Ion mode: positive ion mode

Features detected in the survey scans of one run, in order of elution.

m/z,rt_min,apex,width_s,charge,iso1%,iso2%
288.298,9.21,5.2e1,4,-,-,-
128.957,9.22,5.4e1,6,-,-,-
139.993,9.22,2.2e1,16,-,-,-
409.160,9.23,1.8e1,5,-,-,-
241.894,9.24,2.0e1,10,-,-,-
143.968,9.24,2.0e1,4,-,-,-
110.019,9.25,2.8e1,5,-,-,-
186.965,9.27,4.8e1,4,-,-,-
111.525,9.28,1.7e1,8,-,-,-
128.956,9.29,5.2e1,12,-,-,-
186.960,9.29,5.0e1,4,-,-,-
112.967,9.32,1.8e1,3,-,-,-
141.962,9.34,4.4e1,4,-,-,-
111.990,9.35,2.0e1,4,-,-,-
158.009,9.36,2.7e1,9,-,-,-
186.965,9.37,4.9e1,8,-,-,-
115.969,9.38,2.8e1,13,-,-,-
139.992,9.42,2.9e1,12,-,-,-
111.985,9.42,2.6e1,2,-,-,-
141.965,9.43,4.3e1,7,-,-,-
111.521,9.44,2.0e1,11,-,-,-
128.954,9.46,5.3e1,7,-,-,-
182.978,9.46,2.4e1,5,-,-,-
241.889,9.46,2.0e1,6,-,-,-
159.967,9.48,1.7e1,6,-,-,-
112.967,9.48,1.4e1,4,-,-,-
154.993,9.49,2.4e1,5,-,-,-
139.990,9.49,2.2e1,7,-,-,-
115.968,9.50,2.5e1,10,-,-,-
316.290,9.53,1.9e1,5,-,-,-
141.963,9.54,4.8e1,8,-,-,-
139.994,9.57,2.8e1,6,-,-,-
184.990,9.58,1.8e1,5,-,-,-
224.001,9.58,1.5e1,5,-,-,-
186.965,9.59,5.2e1,9,-,-,-
111.983,9.61,2.3e1,4,-,-,-
100.509,9.66,1.8e1,4,-,-,-
111.988,9.68,2.4e1,20,-,-,-
139.989,9.71,2.5e1,10,-,-,-
184.988,9.71,2.2e1,13,-,-,-
158.007,9.71,2.1e1,5,-,-,-
241.887,9.73,1.6e1,7,-,-,-
143.965,9.77,1.8e1,4,-,-,-
159.970,9.83,1.9e1,3,-,-,-
158.006,9.83,1.7e1,5,-,-,-
184.992,9.84,2.1e1,9,-,-,-
141.965,9.87,5.2e1,16,-,-,-
241.890,9.87,2.4e1,12,-,-,-
143.967,9.87,2.1e1,8,-,-,-
182.965,9.87,2.1e1,4,-,-,-
953.494,9.87,1.5e1,3,-,-,-
1179.159,9.88,1.6e1,7,-,-,-
183.085,9.89,5.1e1,6,-,-,-
1179.643,9.89,2.0e1,6,-,-,-
169.982,9.90,1.9e1,14,-,-,-
186.962,9.93,5.0e1,18,-,-,-
115.968,9.93,2.6e1,59,-,-,-
128.955,9.94,5.3e1,39,-,-,-
115.971,9.97,1.8e1,3,-,-,-
117.962,9.97,1.4e1,9,-,-,-
182.984,9.99,3.6e1,3,-,-,-
145.935,9.99,1.4e1,6,-,-,-
241.891,10.03,1.8e1,8,-,-,-
158.009,10.04,2.5e1,23,-,-,-
416.224,10.07,2.5e1,7,-,-,-
111.987,10.07,2.1e1,6,-,-,-
447.255,10.08,1.5e1,7,-,-,-
460.275,10.09,5.0e1,8,1,33,8
446.260,10.09,5.0e1,8,-,-,-
184.996,10.09,1.8e1,5,-,-,-
111.522,10.10,3.0e1,31,-,-,-
141.963,10.11,4.4e1,21,-,-,-
318.305,10.12,4.1e1,8,-,-,-
417.258,10.13,1.8e1,3,-,-,-
318.309,10.14,4.4e1,8,-,-,-
360.327,10.14,1.6e1,4,-,-,-
186.968,10.16,5.0e1,4,-,-,-
346.305,10.16,4.4e1,4,-,-,-
100.513,10.16,1.8e1,2,-,-,-
182.979,10.19,2.6e1,6,-,-,-
154.991,10.20,1.7e1,3,-,-,-
111.988,10.21,1.8e1,5,-,-,-
113.968,10.22,5.9e1,67,-,-,-
297.247,10.22,2.3e1,11,-,-,-
169.984,10.22,1.9e1,3,-,-,-
337.240,10.23,3.8e1,7,-,-,-
731.304,10.25,4.5e1,4,-,-,-
360.319,10.25,3.9e1,9,-,-,-
660.372,10.26,3.2e1,8,-,-,-
158.007,10.27,2.0e1,31,-,-,-
1033.550,10.28,1.5e1,6,-,-,-
515.325,10.29,2.1e1,6,-,-,-
1032.566,10.30,2.9e1,5,-,-,-
191.183,10.30,2.4e1,5,-,-,-
366.655,10.30,1.5e1,5,-,-,-
404.341,10.32,3.1e1,12,-,-,-
367.658,10.32,3.0e1,7,-,-,-
112.519,10.33,2.1e1,3,-,-,-
706.330,10.33,2.1e1,6,2,54,-
186.965,10.34,5.2e1,13,-,-,-
677.381,10.34,3.9e1,12,-,-,-
515.337,10.34,2.4e1,6,-,-,-
151.099,10.34,1.5e1,4,-,-,-
261.227,10.35,5.0e1,9,-,-,-
368.147,10.35,4.2e1,7,2,44,-
704.842,10.36,1.4e1,6,-,-,-
366.152,10.37,5.0e1,12,-,-,-
130.014,10.37,1.8e1,11,-,-,-
390.327,10.38,5.6e1,12,-,-,-
705.833,10.38,1.9e1,6,-,-,-
705.350,10.38,3.0e1,5,-,-,-
733.310,10.38,1.8e1,3,-,-,-
701.351,10.39,2.7e1,3,-,-,-
571.243,10.39,2.2e1,3,-,-,-
154.994,10.39,2.1e1,4,-,-,-
354.275,10.40,6.5e1,3,-,-,-
477.282,10.42,3.0e1,8,-,-,-
169.983,10.42,2.0e1,12,-,-,-
141.964,10.43,4.9e1,7,-,-,-
139.992,10.43,3.0e1,9,-,-,-
128.956,10.44,4.4e1,21,-,-,-
520.278,10.48,6.3e1,3,-,-,-
140.996,10.49,1.4e1,9,-,-,-
182.977,10.50,2.0e1,3,-,-,-
154.995,10.51,2.2e1,5,-,-,-
729.300,10.52,1.7e1,7,-,-,-
732.306,10.53,4.4e1,3,-,-,-
415.220,10.53,1.7e1,3,-,-,-
492.279,10.53,1.6e1,4,-,-,-
141.966,10.54,4.2e1,5,-,-,-
521.280,10.54,2.5e1,6,-,-,-
730.775,10.55,1.6e1,3,-,-,-
1048.533,10.56,1.7e1,13,-,-,-
709.421,10.57,1.8e1,6,-,-,-
367.653,10.59,4.7e1,12,-,-,-
154.998,10.59,1.9e1,6,-,-,-
735.301,10.59,1.8e1,6,-,-,-
369.152,10.59,1.7e1,5,-,-,-
186.961,10.60,4.1e1,9,-,-,-
730.794,10.60,2.0e1,7,1,75,55
723.448,10.60,1.4e1,4,-,-,-
1353.768,10.61,2.0e1,4,-,-,-
716.355,10.61,1.4e1,3,-,-,-
708.420,10.62,5.8e1,7,-,-,-
293.214,10.62,3.2e1,3,-,-,-
368.649,10.62,3.0e1,8,-,-,-
1043.526,10.62,2.8e1,5,-,-,-
722.429,10.62,2.5e1,5,-,-,-
269.181,10.62,2.3e1,7,-,-,-
1043.011,10.62,1.8e1,6,-,-,-
733.303,10.63,4.3e1,13,-,-,-
243.218,10.63,4.2e1,11,1,24,-
139.995,10.63,3.1e1,10,-,-,-
1370.805,10.63,2.7e1,4,-,-,-
697.394,10.63,2.6e1,6,-,-,-
660.379,10.63,2.5e1,7,1,32,-
1044.013,10.63,2.3e1,7,-,-,-
779.323,10.63,1.6e1,8,-,-,-
703.833,10.63,1.5e1,5,-,-,-
1407.671,10.63,1.5e1,6,1,53,-
366.153,10.64,5.0e1,13,2,55,-
139.991,10.64,2.5e1,5,-,-,-
286.125,10.64,2.4e1,6,-,-,-
593.260,10.64,1.5e1,4,-,-,-
626.320,10.64,1.4e1,4,-,-,-
659.366,10.65,6.4e1,8,-,-,-
1152.665,10.65,3.5e1,5,-,-,-
1042.535,10.65,1.5e1,4,-,-,-
262.229,10.65,4.2e1,11,-,-,-
569.242,10.65,3.5e1,7,-,-,-
707.329,10.65,2.8e1,8,-,-,-
673.311,10.65,2.1e1,8,-,-,-
772.290,10.65,1.7e1,6,-,-,-
520.342,10.66,6.4e1,2,-,-,-
368.150,10.66,6.2e1,12,-,-,-
262.234,10.66,3.5e1,5,-,-,-
702.363,10.66,3.5e1,12,-,-,-
516.326,10.66,3.1e1,6,1,26,-
468.317,10.66,2.4e1,6,-,-,-
1406.657,10.66,2.0e1,7,-,-,-
365.653,10.66,1.9e1,4,-,-,-
677.384,10.67,5.5e1,13,-,-,-
715.336,10.67,3.3e1,8,-,-,-
697.405,10.67,2.1e1,4,-,-,-
571.243,10.68,2.8e1,9,-,-,-
111.522,10.68,2.4e1,26,-,-,-
1153.673,10.68,2.0e1,5,-,-,-
458.279,10.68,1.5e1,5,-,-,-
286.629,10.70,1.7e1,8,-,-,-
478.299,10.71,3.8e1,4,-,-,-
452.249,10.73,2.7e1,4,-,-,-
287.631,10.74,1.6e1,7,-,-,-
158.003,10.74,1.6e1,3,-,-,-
412.211,10.75,1.9e1,3,-,-,-
540.312,10.75,1.6e1,10,-,-,-
458.268,10.76,1.6e1,4,-,-,-
139.994,10.76,3.3e1,6,-,-,-
111.985,10.76,2.3e1,7,-,-,-
492.277,10.77,5.1e1,11,-,-,-
452.254,10.77,3.6e1,6,-,-,-
139.992,10.77,3.2e1,4,-,-,-
143.962,10.77,2.1e1,13,-,-,-
158.008,10.77,1.8e1,2,-,-,-
141.001,10.77,1.6e1,8,-,-,-
113.966,10.80,5.0e1,8,1,17,-
286.623,10.80,2.2e1,5,-,-,-
412.220,10.80,2.1e1,3,-,-,-
186.965,10.81,5.4e1,4,-,-,-
1046.556,10.82,2.1e1,11,-,-,-
141.964,10.84,4.9e1,34,-,-,-
241.892,10.85,1.8e1,5,-,-,-
775.451,10.86,1.8e1,6,-,-,-
130.973,10.87,3.6e1,4,-,-,-
184.990,10.88,3.1e1,5,-,-,-
158.010,10.88,1.8e1,6,-,-,-
130.971,10.89,3.4e1,32,-,-,-
113.017,10.89,1.5e1,13,-,-,-
348.142,10.90,1.9e1,4,-,-,-
141.968,10.92,5.5e1,10,-,-,-
335.269,10.92,2.0e1,3,-,-,-
241.888,10.94,2.1e1,5,-,-,-
595.294,10.98,3.1e1,7,-,-,-
115.969,10.98,2.7e1,15,-,-,-
154.993,10.98,2.6e1,4,-,-,-
100.512,10.98,2.2e1,8,-,-,-
112.962,10.98,1.9e1,5,-,-,-
1016.540,10.98,2.4e1,10,-,-,-
111.989,10.98,1.7e1,6,-,-,-
335.260,10.98,1.6e1,4,-,-,-
351.155,10.99,2.5e1,6,-,-,-
330.131,11.00,1.6e1,6,-,-,-
348.146,11.01,2.7e1,7,-,-,-
333.152,11.01,2.1e1,8,-,-,-
184.992,11.02,2.5e1,24,-,-,-
158.011,11.02,1.6e1,6,-,-,-
158.004,11.03,1.8e1,10,-,-,-
139.993,11.04,3.3e1,11,-,-,-
143.965,11.04,2.4e1,13,-,-,-
113.020,11.04,1.7e1,13,-,-,-
259.213,11.04,1.6e1,7,-,-,-
154.998,11.05,2.6e1,3,-,-,-
145.954,11.05,1.7e1,4,-,-,-
331.147,11.06,2.1e1,5,-,-,-
279.234,11.06,1.6e1,6,-,-,-
128.954,11.08,3.5e1,15,-,-,-
335.265,11.08,1.7e1,4,-,-,-
128.958,11.09,3.2e1,4,-,-,-
140.999,11.09,1.7e1,9,-,-,-
368.157,11.10,1.5e1,4,-,-,-
139.989,11.11,3.3e1,4,-,-,-
494.328,11.12,2.5e1,12,-,-,-
527.247,11.12,2.1e1,11,-,-,-
158.007,11.12,1.7e1,19,-,-,-
505.265,11.14,6.2e1,11,-,-,-
186.963,11.14,4.6e1,10,-,-,-
337.280,11.14,4.4e1,3,-,-,-
184.989,11.14,3.0e1,11,-,-,-
113.016,11.14,1.7e1,7,-,-,-
487.255,11.15,3.4e1,8,-,-,-
558.178,11.15,1.9e1,8,-,-,-
559.176,11.15,1.4e1,7,-,-,-
505.256,11.17,5.1e1,6,-,-,-
143.964,11.17,2.5e1,3,-,-,-
169.982,11.17,1.4e1,5,-,-,-
487.248,11.18,4.4e1,9,-,-,-
241.891,11.18,1.4e1,3,-,-,-
334.255,11.20,4.5e1,8,-,-,-
117.965,11.20,1.5e1,9,-,-,-
113.968,11.21,6.4e1,29,-,-,-
139.991,11.21,3.5e1,2,-,-,-
633.207,11.21,3.2e1,3,-,-,-
101.075,11.22,1.5e1,8,-,-,-
337.279,11.23,4.2e1,3,-,-,-
291.202,11.23,3.6e1,5,-,-,-
154.995,11.23,2.0e1,7,-,-,-
596.311,11.26,2.3e1,4,-,-,-
112.519,11.26,1.7e1,24,-,-,-
542.331,11.26,1.6e1,5,-,-,-
139.991,11.27,4.1e1,6,-,-,-
115.971,11.27,2.4e1,7,-,-,-
634.213,11.27,2.0e1,5,-,-,-
113.019,11.27,1.6e1,6,-,-,-
596.320,11.28,2.6e1,5,-,-,-
141.000,11.28,1.8e1,4,-,-,-
241.886,11.28,1.7e1,5,-,-,-
619.262,11.28,1.7e1,4,-,-,-
287.632,11.28,1.7e1,10,-,-,-
562.272,11.28,1.5e1,4,-,-,-
141.963,11.29,4.5e1,5,-,-,-
637.212,11.29,2.9e1,8,-,-,-
601.272,11.29,2.5e1,4,-,-,-
635.213,11.30,6.1e1,10,-,-,-
452.245,11.30,2.9e1,4,-,-,-
561.285,11.31,3.8e1,7,-,-,-
696.432,11.31,2.7e1,3,-,-,-
337.281,11.31,4.6e1,4,-,-,-
128.957,11.31,2.8e1,4,-,-,-
186.964,11.34,3.7e1,8,-,-,-
223.992,11.34,1.9e1,7,-,-,-
634.216,11.34,1.7e1,4,-,-,-
412.211,11.35,2.0e1,10,-,-,-
636.211,11.36,2.1e1,2,-,-,-
115.968,11.36,1.8e1,4,-,-,-
532.351,11.37,3.4e1,7,-,-,-
112.521,11.37,1.4e1,7,-,-,-
128.953,11.37,2.8e1,8,-,-,-
569.253,11.37,2.0e1,6,1,40,-
113.017,11.37,1.6e1,10,-,-,-
505.256,11.38,4.7e1,3,-,-,-
539.294,11.38,1.7e1,6,-,-,-
263.247,11.39,2.7e1,5,-,-,-
115.971,11.39,2.0e1,5,-,-,-
498.326,11.39,2.0e1,6,1,51,-
697.438,11.39,1.4e1,4,-,-,-
354.280,11.40,4.7e1,13,-,-,-
355.289,11.40,3.4e1,14,-,-,-
440.267,11.40,1.5e1,4,-,-,-
702.385,11.41,2.8e1,6,-,-,-
532.354,11.42,4.9e1,4,-,-,-
141.968,11.42,3.8e1,4,-,-,-
696.428,11.42,3.7e1,7,-,-,-
568.236,11.42,2.2e1,7,-,-,-
334.249,11.42,3.6e1,5,-,-,-
539.278,11.42,2.1e1,5,-,-,-
560.384,11.43,4.7e1,6,-,-,-
561.395,11.43,2.0e1,5,-,-,-
467.134,11.43,1.7e1,5,-,-,-
470.241,11.44,4.9e1,5,1,40,-
560.186,11.44,1.8e1,4,-,-,-
701.384,11.45,4.9e1,7,-,-,-
471.154,11.45,3.3e1,5,-,-,-
697.420,11.45,1.8e1,3,-,-,-
452.251,11.46,6.4e1,4,-,-,-
507.271,11.46,5.2e1,6,-,-,-
619.267,11.46,3.1e1,3,-,-,-
500.275,11.46,1.4e1,6,-,-,-
259.211,11.47,4.8e1,12,-,-,-
229.050,11.47,3.0e1,7,-,-,-
1009.519,11.47,2.7e1,5,-,-,-
577.229,11.47,2.3e1,11,-,-,-
533.352,11.47,1.5e1,12,-,-,-
558.171,11.48,3.9e1,4,-,-,-
482.331,11.48,3.8e1,9,-,-,-
635.216,11.48,2.9e1,3,-,-,-
1011.514,11.48,2.6e1,6,-,-,-
143.967,11.48,2.0e1,7,-,-,-
300.980,11.48,1.7e1,8,-,-,-
490.268,11.48,1.4e1,3,-,-,-
469.125,11.48,2.0e1,9,-,-,-
241.200,11.48,1.9e1,7,-,-,-
158.007,11.48,1.5e1,3,-,-,-
471.158,11.49,3.7e1,3,-,-,-
534.214,11.49,2.7e1,4,-,-,-
984.566,11.50,4.1e1,3,1,68,-
540.762,11.50,2.0e1,5,-,-,-
1010.523,11.50,1.6e1,4,-,-,-
535.229,11.50,1.5e1,2,-,-,-
461.300,11.50,1.4e1,4,-,-,-
561.186,11.51,4.2e1,7,-,-,-
955.581,11.51,3.8e1,5,-,-,-
1011.537,11.51,2.7e1,5,-,-,-
636.193,11.51,2.1e1,4,-,-,-
1065.459,11.51,1.5e1,7,-,-,-
561.392,11.52,3.5e1,2,-,-,-
1040.687,11.52,1.6e1,6,-,-,-
413.217,11.52,1.6e1,8,-,-,-
240.105,11.52,1.4e1,4,-,-,-
489.263,11.53,5.4e1,9,-,-,-
983.558,11.53,4.3e1,10,-,-,-
1024.597,11.53,3.3e1,5,-,-,-
526.264,11.53,2.2e1,3,-,-,-
500.274,11.53,1.8e1,3,-,-,-
992.613,11.53,6.3e1,8,1,71,-
507.279,11.53,6.1e1,10,-,-,-
141.961,11.53,3.2e1,9,-,-,-
529.255,11.53,3.0e1,7,-,-,-
130.973,11.53,2.4e1,4,-,-,-
243.217,11.53,2.3e1,3,-,-,-
956.589,11.53,1.9e1,5,-,-,-
412.213,11.54,4.9e1,11,-,-,-
553.283,11.54,3.1e1,11,-,-,-
560.177,11.54,2.0e1,4,-,-,-
538.750,11.54,1.6e1,6,-,-,-
580.291,11.55,6.6e1,11,-,-,-
637.206,11.55,3.0e1,4,-,-,-
410.204,11.55,2.3e1,3,-,-,-
525.276,11.55,1.6e1,4,-,-,-
288.634,11.56,3.1e1,10,-,-,-
561.285,11.56,3.1e1,3,-,-,-
453.260,11.56,1.8e1,4,-,-,-
1025.611,11.56,1.7e1,5,1,94,-
998.638,11.57,2.5e1,9,-,-,-
573.246,11.57,2.1e1,6,-,-,-
1039.678,11.57,2.1e1,3,-,-,-
263.243,11.57,1.7e1,10,-,-,-
521.775,11.58,3.2e1,5,-,-,-
529.265,11.58,2.2e1,8,-,-,-
113.016,11.58,1.7e1,13,-,-,-
542.775,11.58,1.5e1,3,-,-,-
523.358,11.59,3.7e1,3,-,-,-
